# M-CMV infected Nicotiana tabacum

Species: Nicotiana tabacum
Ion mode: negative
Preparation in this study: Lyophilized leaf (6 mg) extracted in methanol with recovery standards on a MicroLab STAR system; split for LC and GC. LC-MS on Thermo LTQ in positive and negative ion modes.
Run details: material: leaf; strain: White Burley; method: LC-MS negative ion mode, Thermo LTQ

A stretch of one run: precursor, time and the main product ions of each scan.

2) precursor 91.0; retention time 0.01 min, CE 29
90.8	999
90.1	80

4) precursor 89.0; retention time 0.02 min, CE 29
88.8	999
61.0	1

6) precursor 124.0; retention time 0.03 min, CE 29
123.8	393
104.8	37
103.8	33
95.3	26
79.8	668
79.1	262
61.8	999

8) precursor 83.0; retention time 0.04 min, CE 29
82.7	999
81.9	14

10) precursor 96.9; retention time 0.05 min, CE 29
96.8	999
52.7	27

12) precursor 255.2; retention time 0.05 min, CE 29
255.1	999
242.0	49
240.9	121
238.1	132
237.1	297
236.0	83
230.9	50
213.2	36
211.0	92
203.4	36
197.1	50
195.2	38
186.0	56
79.8	33

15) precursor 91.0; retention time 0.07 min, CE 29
90.8	999
72.9	2
72.0	1

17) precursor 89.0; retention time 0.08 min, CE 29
88.7	999
74.9	1
70.9	3

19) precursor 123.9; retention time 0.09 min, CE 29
123.8	524
105.8	49
104.9	40
103.9	23
92.0	30
79.6	759
61.8	999

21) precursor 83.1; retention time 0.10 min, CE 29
82.7	999

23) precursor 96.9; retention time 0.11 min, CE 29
96.8	999
52.8	35

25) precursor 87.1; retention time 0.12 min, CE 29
86.8	999
85.8	67

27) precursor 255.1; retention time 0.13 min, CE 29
255.3	999
238.2	36
237.5	91
236.8	145
235.9	62
234.4	55
219.0	61
211.1	185
195.2	71
194.0	43
193.1	24
138.9	41
133.9	30
96.8	22

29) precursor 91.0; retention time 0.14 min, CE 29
90.7	999
88.9	3
72.0	1

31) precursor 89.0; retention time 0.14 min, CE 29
88.7	999
87.8	67

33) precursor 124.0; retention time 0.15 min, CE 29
123.8	649
104.8	70
91.9	42
79.7	839
61.7	999

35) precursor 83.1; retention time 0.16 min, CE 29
82.7	999

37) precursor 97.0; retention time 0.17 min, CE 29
96.8	999
52.6	38

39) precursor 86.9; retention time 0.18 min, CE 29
86.7	999
86.0	112

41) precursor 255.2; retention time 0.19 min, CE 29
255.2	999
244.8	42
240.9	32
239.1	30
237.3	893
235.1	34
234.0	120
232.1	64
228.0	160
215.0	98
211.0	94
193.0	73
173.9	37
151.1	34

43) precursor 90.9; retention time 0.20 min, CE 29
90.8	999
90.1	163

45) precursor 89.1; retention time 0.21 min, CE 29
88.8	999
76.1	1
60.9	1

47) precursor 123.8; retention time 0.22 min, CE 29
123.9	551
105.0	72
103.6	37
79.7	519
61.8	999
59.6	20

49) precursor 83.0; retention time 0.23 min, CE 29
82.7	999

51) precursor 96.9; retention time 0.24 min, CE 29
96.6	999
52.6	44

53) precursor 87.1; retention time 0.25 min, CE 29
86.8	999
85.8	84

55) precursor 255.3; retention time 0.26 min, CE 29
255.1	999
237.1	983
231.2	138
227.5	76
226.1	98
219.1	62
214.9	214
212.8	98
211.1	152
197.2	46
193.1	40
186.7	46
125.1	79

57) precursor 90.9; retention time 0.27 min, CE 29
90.6	999
89.7	55

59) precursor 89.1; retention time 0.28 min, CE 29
70.9	999

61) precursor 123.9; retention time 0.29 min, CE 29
123.9	537
104.9	65
92.9	32
79.9	447
79.2	291
61.8	999

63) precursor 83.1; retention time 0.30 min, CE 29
82.7	999

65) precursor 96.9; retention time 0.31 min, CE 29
96.8	999
52.8	42

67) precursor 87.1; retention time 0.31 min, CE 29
86.8	999
85.8	71

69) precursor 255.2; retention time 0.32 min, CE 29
255.2	999
245.2	185
242.3	376
238.0	157
236.9	377
235.7	90
212.4	34
211.1	138
209.2	221
193.2	188
183.0	81
158.3	60
131.0	56
124.9	73

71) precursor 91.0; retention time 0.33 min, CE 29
90.7	999
72.9	1
71.9	2

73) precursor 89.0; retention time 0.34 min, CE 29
88.8	999
70.9	1

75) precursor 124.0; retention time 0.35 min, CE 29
123.8	413
104.6	55
79.6	636
61.7	999

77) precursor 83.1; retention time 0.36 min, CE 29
82.9	999
82.3	32

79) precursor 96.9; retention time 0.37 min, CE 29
96.7	999
94.0	1
52.7	33

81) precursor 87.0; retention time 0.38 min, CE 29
86.8	999
86.0	97

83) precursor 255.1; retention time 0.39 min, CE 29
255.4	999
240.9	85
237.0	329
227.3	33
217.2	79
215.9	41
212.1	115
211.2	83
207.2	35
195.5	65
193.1	200
192.1	43
184.2	32
82.7	38

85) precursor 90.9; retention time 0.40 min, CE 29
90.7	999
90.0	64

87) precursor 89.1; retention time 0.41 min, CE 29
88.8	999
88.0	90

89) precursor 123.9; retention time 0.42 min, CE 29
123.9	387
79.7	539
79.1	234
61.8	999
59.5	35

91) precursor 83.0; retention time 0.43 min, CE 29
82.7	999
81.7	12

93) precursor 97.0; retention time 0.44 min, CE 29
96.8	999
52.7	29

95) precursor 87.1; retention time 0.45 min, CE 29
86.8	999
86.0	46

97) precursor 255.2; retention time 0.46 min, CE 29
255.2	999
239.0	22
236.8	512
234.4	59
227.1	25
222.9	36
214.2	41
213.0	40
211.2	88
200.4	38
195.1	26
141.1	25
132.0	61
127.2	49

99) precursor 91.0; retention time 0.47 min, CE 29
90.7	999
88.9	3
70.9	1
60.9	1

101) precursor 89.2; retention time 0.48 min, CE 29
88.8	999
87.8	32

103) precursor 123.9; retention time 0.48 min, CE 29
123.8	558
120.9	21
104.8	22
79.7	703
78.4	55
61.6	999
59.9	39

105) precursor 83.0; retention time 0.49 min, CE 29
82.7	999

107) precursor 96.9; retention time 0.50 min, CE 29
96.7	999
52.8	39

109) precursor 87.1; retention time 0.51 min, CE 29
86.7	999
85.8	62

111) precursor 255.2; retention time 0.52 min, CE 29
255.3	999
241.0	46
237.6	151
236.9	273
235.9	161
234.7	116
211.0	62
197.9	33
197.1	34
191.9	41
170.8	32
170.1	68
162.2	31
122.6	59

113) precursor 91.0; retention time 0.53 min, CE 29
90.7	999
89.9	61

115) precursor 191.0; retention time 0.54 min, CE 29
172.8	285
110.8	999

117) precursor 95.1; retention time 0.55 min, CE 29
94.8	999
85.8	69
83.8	13
63.7	49
58.8	67

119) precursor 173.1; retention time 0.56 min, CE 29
128.7	999
110.8	547
84.8	29

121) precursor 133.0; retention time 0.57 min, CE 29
132.8	999
115.1	131
